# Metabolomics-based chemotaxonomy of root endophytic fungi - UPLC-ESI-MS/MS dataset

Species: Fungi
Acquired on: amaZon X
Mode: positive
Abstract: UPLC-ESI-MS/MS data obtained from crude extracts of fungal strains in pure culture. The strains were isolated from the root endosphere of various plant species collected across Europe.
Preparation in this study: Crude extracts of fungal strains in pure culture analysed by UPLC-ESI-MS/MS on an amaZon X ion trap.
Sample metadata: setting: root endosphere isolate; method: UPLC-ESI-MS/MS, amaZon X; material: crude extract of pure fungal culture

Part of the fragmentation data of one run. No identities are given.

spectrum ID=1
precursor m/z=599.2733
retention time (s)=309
mz;Intensity
295.1476;13
331.0690;13
358.1791;14
359.9281;15
423.1690;21
425.1172;17
452.8725;13
477.1780;13
515.1204;13
527.2297;16
536.0582;20
537.0679;33
551.6487;26
553.8442;13
555.2700;45
561.6266;23
562.1278;19
563.1537;22
564.2878;15
569.2548;16
579.8693;21
580.2003;26
581.0575;65
581.7922;21
582.2501;43
583.0649;41
592.2719;15
597.2351;100

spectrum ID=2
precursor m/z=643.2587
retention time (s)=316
mz;Intensity
300.0218;4
376.9948;5
399.2318;5
442.0220;6
462.0615;5
503.1788;5
504.1214;5
506.0576;4
537.2432;4
538.2131;4
557.2052;8
565.1768;6
579.1686;7
579.9637;5
583.0001;5
599.1715;14
599.3656;5
600.2162;4
606.1903;5
606.9845;4
623.2293;8
624.2205;33
624.8721;4
625.1622;12
625.8536;8
626.1812;13
641.2225;31
643.2596;100

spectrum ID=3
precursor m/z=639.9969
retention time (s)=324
mz;Intensity
270.0626;1
297.0676;2
364.0817;2
378.1531;2
379.1655;2
427.1170;2
458.1219;2
461.1367;4
468.0740;3
476.1002;3
486.1445;5
487.1732;1
488.1194;27
489.1353;1
501.0571;2
502.1107;5
503.1080;6
504.0211;2
516.1639;2
555.1191;1
564.2079;2
603.3997;2
607.1323;2
620.1226;4
621.2374;100
622.1889;43
623.1290;56
624.0803;3

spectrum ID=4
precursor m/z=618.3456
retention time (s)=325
mz;Intensity
297.0049;12
297.9949;8
299.1101;3
315.0948;10
334.8671;4
357.1017;44
357.9751;6
393.0062;4
421.1340;4
422.1035;3
439.2132;4
453.1265;7
460.1369;6
461.1099;6
481.1058;100
482.1050;15
487.1228;3
488.1128;67
489.0207;11
489.1825;4
490.1287;3
501.0290;4
570.9056;4
571.5460;3
574.8356;4
581.8478;3
600.0800;6
602.0818;4

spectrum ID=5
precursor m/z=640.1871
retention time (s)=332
mz;Intensity
327.1401;2
328.1373;2
334.1113;3
364.0904;3
427.2013;1
460.1975;6
461.2655;1
486.0887;15
487.1226;1
488.1291;26
489.1638;3
499.2422;1
504.1393;3
508.1290;1
533.1796;2
555.1946;1
577.2328;2
620.2899;1
621.2776;57
622.3033;23
623.1057;100
624.0563;4
638.1462;9

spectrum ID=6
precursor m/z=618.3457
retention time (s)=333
mz;Intensity
272.0561;27
273.1989;14
297.0583;14
298.1182;20
325.0372;15
357.0975;59
459.1150;12
460.1504;17
462.1474;100
463.1033;31
481.0988;80
482.1781;31
488.1154;43
489.0403;22
540.2345;19
541.1906;12
555.9791;13
558.1613;28
559.1539;13
570.9880;12
582.1278;15
583.9415;13
591.4053;16
596.9926;13
599.0915;59
600.1928;47
601.2069;18
608.3142;25

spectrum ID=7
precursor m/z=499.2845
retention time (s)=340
mz;Intensity
283.0731;5
392.0555;5
407.2065;5
411.1874;6
412.0702;4
423.2694;4
425.1473;5
427.2076;17
428.1538;5
429.1315;5
437.2031;5
440.1474;5
441.1523;4
442.2643;4
451.2538;18
452.3140;8
455.6718;4
463.2641;17
464.3113;5
465.0874;5
467.1766;5
469.1888;6
479.2515;11
479.9312;7
480.1438;15
481.2328;100
482.2283;41
483.1388;7

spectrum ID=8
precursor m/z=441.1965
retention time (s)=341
mz;Intensity
179.1321;60
180.1430;10
189.0538;8
195.0934;9
217.0145;11
243.0664;12
265.0511;14
267.0831;12
281.0237;8
285.1257;16
323.1613;11
329.1129;8
343.1871;9
371.1310;14
377.1769;10
379.1920;8
395.1393;9
397.2339;18
403.1804;17
405.1737;36
406.2669;9
409.1103;9
421.1959;55
422.2050;36
423.2260;100
424.0923;28
424.2503;8
432.1934;27

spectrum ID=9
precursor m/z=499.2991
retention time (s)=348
mz;Intensity
183.1640;5
237.0150;6
263.0537;5
269.1392;4
297.0869;5
367.0436;5
395.1445;5
411.1321;6
421.2620;4
423.1636;12
427.1545;8
428.2375;4
429.1992;22
430.1898;5
439.2039;10
440.2366;9
449.2204;11
453.9455;5
462.0699;6
463.2066;15
465.2493;6
467.2939;7
468.9704;6
479.2173;7
480.2121;12
481.1946;100
482.2354;27
483.0154;12

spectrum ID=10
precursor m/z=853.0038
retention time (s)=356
mz;Intensity
380.3841;2
398.3371;22
399.3558;12
400.3013;1
427.3780;2
560.3834;4
561.3608;1
631.2720;2
706.3923;100
707.4117;46
708.3995;13

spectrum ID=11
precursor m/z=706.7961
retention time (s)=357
mz;Intensity
256.1156;1
366.1624;1
367.2330;1
380.3539;4
398.3102;73
399.2811;12
399.4133;3
400.2406;2
412.4906;1
554.3967;2
560.3315;100
561.3043;33
562.2872;6
574.4542;2
603.9906;1
631.0541;1
650.5249;1

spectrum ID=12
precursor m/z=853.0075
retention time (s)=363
mz;Intensity
380.4190;2
398.2881;25
399.3056;4
560.3929;3
706.4146;100
707.3930;44
708.4127;12
709.4131;1
805.9340;2
832.3499;1
833.1503;2
850.4880;1

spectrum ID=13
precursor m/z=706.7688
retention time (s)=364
mz;Intensity
281.0217;3
327.2093;3
366.3535;5
380.3312;12
398.3332;55
399.3468;12
406.2411;3
460.5226;3
469.0694;4
474.9664;3
550.9285;3
560.0071;7
560.2983;100
561.3145;45
562.3534;10
569.3079;4
577.1824;3
620.4905;4
628.9827;4
629.3094;3
644.4100;3
647.4907;3
658.9740;3
686.9615;3
687.1962;4
688.0183;5
688.2001;5
689.1108;4

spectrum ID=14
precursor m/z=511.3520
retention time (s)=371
mz;Intensity
319.1796;8
338.9211;7
341.0937;8
353.2362;12
396.1428;7
407.1996;9
411.1502;12
425.1462;10
435.0751;13
441.1300;11
443.1725;49
449.2727;7
453.1608;36
454.0921;8
455.2028;21
457.1483;7
463.1768;8
465.2314;18
467.1422;15
476.2375;7
477.2392;17
478.1200;11
491.2457;19
492.1214;23
493.1790;100
494.2016;22
495.1665;86
505.0220;8

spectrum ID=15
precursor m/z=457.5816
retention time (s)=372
mz;Intensity
227.0527;7
235.1253;12
263.1423;10
265.1335;12
266.1238;7
267.2338;8
281.1163;7
283.0885;10
311.1474;12
312.2574;6
331.2059;45
341.1177;7
351.1690;12
363.2420;6
369.1848;12
385.2208;6
398.2585;6
403.1952;22
409.2449;6
413.3860;7
420.2283;12
421.2081;57
422.1903;9
423.1859;8
438.1975;43
439.2420;100
440.2782;22
441.2211;18

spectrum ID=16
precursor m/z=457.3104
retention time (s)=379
mz;Intensity
173.1860;7
211.0699;6
229.1540;7
261.1138;10
265.1677;13
281.1068;9
293.1399;7
295.1230;6
305.1400;6
309.1806;7
311.0937;7
323.0377;6
325.1068;12
365.1982;9
369.1763;15
381.2744;7
391.0914;7
398.2093;6
403.1601;15
409.2398;8
419.2052;11
421.2449;30
422.3223;12
437.1847;16
438.2138;32
439.2218;100
440.2898;29
441.2096;8

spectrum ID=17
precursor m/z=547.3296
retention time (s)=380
mz;Intensity
232.9664;7
234.9753;4
273.0282;2
292.9762;9
293.9614;2
294.9420;4
300.0576;4
301.9100;2
332.9848;3
335.0087;2
359.9971;22
360.9748;2
361.9604;9
376.0406;1
394.0580;2
401.9914;3
420.0077;100
421.0169;20
422.0016;38
460.0806;8
462.1077;3
511.0066;1
511.2810;2
528.0966;4
528.2684;1
529.0761;3
530.2471;3
531.1760;3

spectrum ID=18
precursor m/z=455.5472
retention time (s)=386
mz;Intensity
145.0925;3
149.1428;4
173.0714;6
175.1616;4
177.0465;5
213.1680;3
219.0552;9
231.1465;5
233.1000;7
235.1895;4
243.2215;6
259.1015;3
261.1615;100
262.1730;12
263.1530;4
283.0751;4
291.2248;3
293.1273;3
309.1253;5
351.1683;5
367.1716;6
369.1605;4
419.1848;9
420.1353;3
436.2923;3
437.2099;48
438.1812;16
439.1530;3

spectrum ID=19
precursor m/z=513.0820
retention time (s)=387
mz;Intensity
217.0561;4
242.0342;4
308.0218;5
318.8040;4
319.1386;66
320.1371;14
351.0521;4
393.1626;6
403.2011;8
407.0936;3
409.0684;5
411.1508;7
435.1397;3
440.3378;4
441.1670;14
443.1815;7
444.1721;6
449.2028;4
453.1957;4
455.1515;15
483.1634;10
489.6803;4
493.1750;38
494.1656;13
495.1967;100
496.1763;22
497.1426;8
511.2034;55

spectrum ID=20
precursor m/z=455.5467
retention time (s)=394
mz;Intensity
243.1366;8
261.1800;43
262.1377;8
263.1280;6
265.1802;6
281.1907;8
293.1714;11
309.0596;6
327.1976;7
351.1881;11
357.1914;6
379.1017;6
391.2166;8
395.0086;7
397.2541;7
401.2406;11
403.1556;8
407.2574;8
409.1602;7
418.2311;9
419.1745;30
421.2153;16
425.1569;10
435.2276;8
436.2404;45
437.2076;100
438.2549;16
439.2159;30

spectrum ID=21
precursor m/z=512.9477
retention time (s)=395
mz;Intensity
299.1506;7
317.1365;19
319.1611;31
333.1022;11
345.1103;5
403.1680;100
404.2106;15
423.2267;6
435.1734;5
437.1257;7
441.1698;19
443.2184;8
453.1949;16
455.2055;25
456.1878;7
465.1877;8
467.2266;5
468.0806;5
477.2010;10
478.2233;7
481.2679;5
483.0934;5
493.1813;55
494.2293;17
495.2310;68
496.1651;18
497.1963;6
511.2341;82

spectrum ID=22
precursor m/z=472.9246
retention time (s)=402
mz;Intensity
177.1354;4
227.0848;5
263.1812;4
265.1142;6
281.1326;5
329.2022;6
345.1645;5
359.2087;4
361.1967;4
377.2020;8
385.1488;6
389.2445;4
395.2038;12
396.1992;8
397.1870;7
399.2296;11
401.1489;5
417.1678;45
418.2191;16
419.2406;9
435.2430;100
436.2372;33
437.2483;23
443.2781;4
453.1827;35
454.2299;14
455.2010;42
456.2073;9

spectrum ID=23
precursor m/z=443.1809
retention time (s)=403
mz;Intensity
163.1021;7
203.0506;8
211.0752;12
265.1735;8
267.1490;8
285.1312;7
287.0679;13
295.1992;10
301.1624;8
311.1310;8
313.1681;11
345.1574;7
353.1425;7
355.2480;16
367.1801;20
371.2003;9
373.1093;11
385.2049;6
387.2475;9
395.2827;7
405.2029;27
406.2147;13
407.2164;18
413.3318;8
423.2462;92
424.2336;26
425.2206;100
426.2112;19

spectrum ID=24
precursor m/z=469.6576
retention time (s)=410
mz;Intensity
185.1273;3
187.0784;3
193.0684;3
199.0934;5
213.1674;3
217.1351;4
241.1623;6
259.1638;12
260.1293;5
261.1474;4
289.2635;4
339.1747;5
345.1804;4
353.1340;3
355.1794;5
373.1089;3
393.2090;7
405.2380;9
406.2871;4
415.2505;4
423.1989;11
424.1838;4
433.2260;20
434.2105;7
435.1709;5
451.1971;100
452.1751;24
453.1829;19

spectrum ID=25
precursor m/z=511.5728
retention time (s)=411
mz;Intensity
319.2795;17
333.0685;13
387.2132;20
393.1666;28
403.1089;59
404.1563;14
411.1979;43
412.0822;11
413.1661;13
423.2471;19
425.2178;17
441.1327;15
443.1318;67
453.2666;67
454.1444;16
455.1628;32
465.2632;25
467.2260;12
475.1932;16
477.2848;14
481.1838;16
483.1387;47
492.0744;12
492.9479;12
493.2567;52
494.0675;14
494.3207;14
495.2142;100

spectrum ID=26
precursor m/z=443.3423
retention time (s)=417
mz;Intensity
135.1459;7
137.1315;100
138.1628;3
163.0664;6
164.0726;5
181.1310;81
182.1331;10
185.0842;4
199.1846;4
209.1015;3
210.1083;4
226.0497;5
227.1344;40
228.1144;8
239.0210;4
245.0677;7
261.1071;3
295.1607;4
297.1520;4
323.0690;4
337.1479;6
372.2758;3
406.2231;5
407.2682;20
408.1350;7
424.2765;5
425.2282;33
426.2823;7

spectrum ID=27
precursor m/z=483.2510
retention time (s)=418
mz;Intensity
221.1348;5
237.1281;4
255.3030;5
283.1669;7
284.1624;7
305.2112;5
305.9746;4
319.1957;5
351.0926;5
354.1445;4
384.0852;3
391.1383;4
392.3054;4
397.2408;4
401.1795;5
407.1967;9
409.2044;4
409.3691;5
411.1648;5
421.1305;6
439.1783;4
445.0494;4
457.2727;4
463.2101;14
464.1769;12
465.2299;100
466.2354;39
467.2308;15

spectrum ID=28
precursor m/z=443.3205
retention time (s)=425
mz;Intensity
137.1617;92
163.1668;9
181.1150;56
227.1438;30
245.0871;8
259.0703;10
265.0865;10
267.1952;12
283.1810;18
285.2047;9
287.1027;9
297.1628;9
305.2222;10
311.1629;9
325.0375;8
335.1981;10
353.2067;10
357.1974;9
371.1775;11
389.2365;9
395.1963;13
405.2674;28
407.2558;43
411.2961;8
423.2343;100
424.2381;32
425.2385;100
426.2700;25

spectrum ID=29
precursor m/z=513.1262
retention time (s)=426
mz;Intensity
317.0594;16
317.2236;6
329.1219;6
369.1154;11
385.1160;6
387.1944;79
388.1757;20
389.1867;8
403.1727;22
404.2048;7
437.1972;6
443.1439;11
444.2006;7
453.1164;12
454.1938;7
455.2774;7
457.1531;6
465.2809;9
475.1236;7
477.2116;14
483.2174;12
484.1784;7
493.1731;40
494.2032;23
495.2044;100
496.2203;37
497.2782;16
511.2150;99

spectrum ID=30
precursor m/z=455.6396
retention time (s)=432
mz;Intensity
173.0936;6
213.1000;5
227.1613;4
241.1550;4
255.1610;5
261.1158;8
265.1315;4
309.0800;4
329.1882;9
339.1430;4
341.2093;5
353.2117;4
363.1761;4
367.1559;4
369.2873;9
391.2549;5
393.2167;8
395.2346;12
396.2166;4
409.2198;5
419.2614;23
420.1956;6
421.2715;7
436.3199;4
436.8485;4
437.2840;100
438.3180;25
439.2935;11

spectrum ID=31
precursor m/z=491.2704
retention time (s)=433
mz;Intensity
223.1401;3
249.1209;5
313.2829;3
329.1992;14
330.1857;3
331.2387;6
341.2595;5
347.2278;11
357.3437;3
359.2476;43
360.2617;9
369.3226;3
387.3203;3
401.1934;4
403.1678;2
419.2754;6
435.1949;3
437.3063;23
438.2774;14
454.4863;2
455.2946;88
456.2974;27
471.2983;4
472.2430;3
472.4940;3
473.2861;100
473.7916;4
474.2669;22

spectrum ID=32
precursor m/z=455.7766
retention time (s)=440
mz;Intensity
177.0964;7
225.1391;7
229.1468;7
259.0991;7
263.1668;8
265.1568;7
283.0920;10
289.0905;6
317.1057;7
325.0592;8
349.1456;9
351.1924;9
367.2013;9
369.1918;12
371.1804;7
381.2957;8
391.2194;15
401.2031;7
403.2563;9
409.2080;17
418.2432;6
419.2461;28
421.2089;22
427.2075;7
436.2164;30
437.2376;100
438.2072;29
439.2410;35

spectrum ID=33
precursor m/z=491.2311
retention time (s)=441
mz;Intensity
223.2229;11
267.0694;8
323.1396;9
327.1201;17
329.1245;21
330.1718;11
347.1279;47
348.1756;8
359.2432;28
365.0886;10
391.1903;8
411.1489;8
432.2291;7
435.1235;10
437.2451;17
438.1902;8
439.1772;10
453.2146;27
454.2339;15
454.7408;10
455.2374;100
456.2497;38
471.2416;91
472.0217;15
472.2965;35
473.2087;94
474.3104;34
475.1291;18

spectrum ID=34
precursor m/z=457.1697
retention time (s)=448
mz;Intensity
155.0867;7
173.0536;7
231.1605;9
239.1672;8
245.0810;8
259.1200;9
263.2508;9
265.1887;13
281.1624;15
283.0897;9
293.1457;8
299.1023;11
321.1905;9
323.1144;8
339.1718;11
369.1984;10
393.2595;9
401.2269;10
403.2704;13
409.2065;14
419.2196;53
420.2324;11
421.2555;49
422.2433;14
437.2305;100
438.2550;40
439.2504;82
440.2065;33

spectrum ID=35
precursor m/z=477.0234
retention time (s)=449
mz;Intensity
207.0213;8
237.0341;5
265.2039;5
283.1415;10
299.1040;13
319.1918;17
321.0897;7
325.2162;6
347.0919;6
349.1249;15
369.2046;7
397.2909;7
400.1751;7
405.2428;8
407.1685;6
409.1989;13
411.2218;7
421.2544;13
422.3186;7
423.2386;14
429.1984;6
439.2437;36
440.2209;9
441.2458;32
457.2395;90
458.2351;19
459.2518;100
460.2678;26

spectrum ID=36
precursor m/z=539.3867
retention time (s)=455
mz;Intensity
249.1468;1
277.1780;2
286.1781;2
313.1469;3
339.9617;2
357.1782;1
371.1156;1
405.0877;1
419.0535;2
425.4907;2
460.2889;3
461.0340;2
478.3578;2
480.3177;2
481.1486;3
492.0833;2
493.1448;4
493.9288;2
495.2049;2
496.2291;2
503.0906;2
520.1479;24
520.3203;4
521.1908;100
522.1743;42
523.1721;5
527.8969;3
529.7477;3

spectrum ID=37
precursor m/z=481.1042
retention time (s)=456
mz;Intensity
303.1357;7
321.0883;27
331.1848;38
347.0898;7
349.1329;91
350.0997;17
359.1898;10
379.2422;9
383.1949;7
401.2223;32
402.1407;8
408.2167;8
409.1433;100
410.1190;40
411.1547;45
412.1487;11
419.2184;15
421.1747;49
422.1902;13
425.2671;14
443.2532;20
444.2383;11
449.1773;8
461.2247;52
462.1467;24
463.1691;26
464.3225;7
465.1876;10

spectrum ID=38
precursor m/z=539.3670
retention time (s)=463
mz;Intensity
220.2008;29
339.0388;38
347.0765;24
383.2354;26
393.1190;23
412.1100;25
419.2860;23
421.2451;23
435.2677;23
439.1818;26
453.1112;26
456.4276;25
458.4477;56
478.8969;22
482.1301;25
494.0554;23
495.1572;57
502.1482;59
503.1757;51
510.1908;28
511.2365;25
516.9594;22
519.8976;31
520.2305;100
521.0022;65
521.2489;73
522.1469;67
523.2147;78

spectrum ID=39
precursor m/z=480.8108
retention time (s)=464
mz;Intensity
253.0598;3
281.0370;3
321.0906;29
322.1174;4
336.1700;2
339.2000;2
349.1305;100
350.1211;21
351.0900;3
359.1590;3
363.1806;3
390.8927;3
401.2271;3
407.1900;6
409.0592;4
409.2306;3
411.1582;4
418.9605;3
421.1788;3
425.3271;4
426.1968;5
443.1716;9
444.2975;3
449.2425;6
461.1859;14
462.2051;7
463.2279;13
464.1956;7

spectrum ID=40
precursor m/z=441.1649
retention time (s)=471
mz;Intensity
171.0923;6
215.1764;6
225.1022;9
227.1455;8
229.1022;11
263.1646;6
265.1179;10
267.1296;14
281.1671;7
283.1218;15
285.1927;18
293.1997;11
294.1466;6
295.1317;11
307.1865;9
311.1612;6
335.1554;8
353.1973;15
371.1929;34
372.1762;8
393.2466;9
403.2304;10
405.2465;26
406.2593;8
421.2409;57
422.2350;22
423.2531;100
424.2042;27

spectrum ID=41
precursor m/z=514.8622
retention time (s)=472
mz;Intensity
221.0404;7
260.0582;17
273.0088;7
367.2724;7
387.1956;14
409.2110;14
415.2108;8
449.1963;12
450.8307;9
453.2188;10
454.0377;7
455.2399;7
467.1681;8
468.1045;9
469.0979;9
469.8039;7
472.2062;8
473.8835;8
477.2738;22
478.2170;14
479.0661;11
481.2512;9
485.2209;8
495.2314;100
496.2914;51
497.2131;44
498.1839;25
513.2349;9

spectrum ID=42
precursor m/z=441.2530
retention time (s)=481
mz;Intensity
177.0664;8
189.1073;10
207.0430;14
237.1943;6
259.1943;5
267.0686;6
283.1636;13
285.1205;5
293.1659;7
297.1519;7
309.1200;5
311.1445;5
325.1588;9
339.1714;5
365.1851;8
369.1443;8
371.1139;5
387.2460;7
393.2440;15
403.2625;17
404.1897;5
405.2251;28
406.3190;8
411.2303;9
421.1957;65
422.2840;16
423.2335;100
424.2145;26

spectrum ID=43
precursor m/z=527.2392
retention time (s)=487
mz;Intensity
169.1373;21
171.1314;21
173.0424;33
221.0677;19
261.0858;20
263.1448;29
265.1285;65
266.1506;18
267.1610;39
293.2059;27
294.2511;16
295.1254;23
307.1555;25
335.1428;22
353.2182;47
365.2966;24
387.2740;39
405.2344;28
423.2991;100
457.1952;82
458.1193;19
481.1847;19
492.2288;17
507.2973;31
508.2238;20
509.2288;50
510.1348;32
511.2669;37

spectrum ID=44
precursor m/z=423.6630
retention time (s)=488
mz;Intensity
173.1058;11
195.0605;81
227.0970;15
243.1181;21
245.0859;10
249.1279;11
251.0902;100
252.1237;16
257.0482;12
269.1164;11
281.1296;12
283.0995;43
285.1683;24
311.1260;20
317.1060;13
324.3372;39
325.3781;17
335.1632;14
336.2595;11
337.1461;14
379.2227;16
389.2657;19
395.2790;30
404.2068;19
405.1838;99
405.3313;15
406.1743;35
407.1838;55

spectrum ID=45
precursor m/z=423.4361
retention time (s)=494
mz;Intensity
195.0316;12
210.0841;16
223.0484;32
233.0530;11
243.0587;29
252.0439;15
255.1448;10
276.9456;27
277.0930;10
283.0929;20
292.1064;11
295.1372;100
296.2715;10
333.1781;10
336.0865;10
337.0765;24
351.0797;82
352.0719;21
353.1725;34
369.1295;56
370.2096;11
377.1987;11
404.1792;15
404.9990;15
405.2417;19
405.7413;10
406.1266;12
413.4594;14

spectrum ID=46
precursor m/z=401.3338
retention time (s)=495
mz;Intensity
111.0672;3
129.0646;14
147.0510;2
165.0424;1
183.1103;11
201.0560;100
202.0713;8
255.1438;5
292.9748;1
311.0614;21
312.0759;4
329.0851;32
330.0752;5
347.1201;1
365.1336;1
383.0828;9
383.2424;1
384.1098;1

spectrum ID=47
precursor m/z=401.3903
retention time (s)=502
mz;Intensity
111.0708;4
129.0575;12
133.0759;3
165.0229;3
183.0838;9
201.0422;100
202.0703;6
227.0690;3
255.1121;8
256.1463;7
275.0505;5
300.1255;3
311.0683;19
326.2108;3
329.0290;25
329.9963;5
339.2321;3
343.0842;4
353.2948;4
354.0808;3
355.2114;3
372.4325;5
373.8183;4
375.2025;3
382.2932;5
383.1469;18
384.0760;8
386.1095;4

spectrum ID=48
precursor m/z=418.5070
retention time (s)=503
mz;Intensity
159.0742;2
171.1227;3
203.1866;3
237.1070;3
299.0284;4
301.1274;2
317.9594;2
327.0518;3
329.0347;4
359.1615;3
361.1423;3
371.0215;2
372.8986;2
373.2080;2
373.9714;2
383.1970;28
384.3139;5
387.0375;3
391.1467;6
399.1971;4
399.8255;2
401.1523;100
402.2196;11
403.2826;2
409.4907;2
410.2423;3
410.6986;2
412.1806;2

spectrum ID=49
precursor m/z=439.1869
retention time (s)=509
mz;Intensity
163.1006;4
173.0956;4
175.0842;9
177.0327;4
187.2225;6
201.0714;5
207.0611;24
219.1025;71
220.1177;8
221.2150;4
227.1694;6
245.2061;15
246.2089;5
261.2214;5
289.1763;4
333.2167;5
337.1128;4
339.1520;8
351.1810;26
352.1624;5
369.1313;9
393.2569;5
403.2033;7
404.2901;5
419.1388;8
420.2977;4
421.2326;100
422.2257;21

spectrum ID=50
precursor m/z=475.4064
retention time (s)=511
mz;Intensity
293.0905;9
295.1610;6
311.1952;7
327.2072;7
357.1015;7
360.1699;7
372.1854;8
387.0347;9
400.1786;7
407.1493;7
409.2533;6
411.0882;7
420.0620;7
421.2307;17
422.2227;15
428.1618;8
430.0652;27
431.1444;7
438.3609;19
439.2233;36
440.2805;13
441.3016;21
446.2061;7
456.2975;51
457.2210;100
458.2920;36
459.1729;41
467.3369;11

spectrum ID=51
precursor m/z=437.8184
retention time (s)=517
mz;Intensity
161.1261;4
187.1084;5
206.9954;4
219.0640;17
259.1414;4
261.1616;4
263.1230;4
279.2172;4
283.1314;6
303.0687;100
304.0764;14
335.1776;4
339.1511;5
349.2254;4
351.1539;8
369.1788;4
377.2106;4
391.2082;4
393.3669;6
395.0153;4
401.1568;6
403.2335;5
407.1976;6
409.2229;6
418.1964;5
419.1797;28
420.2455;13
421.2723;24
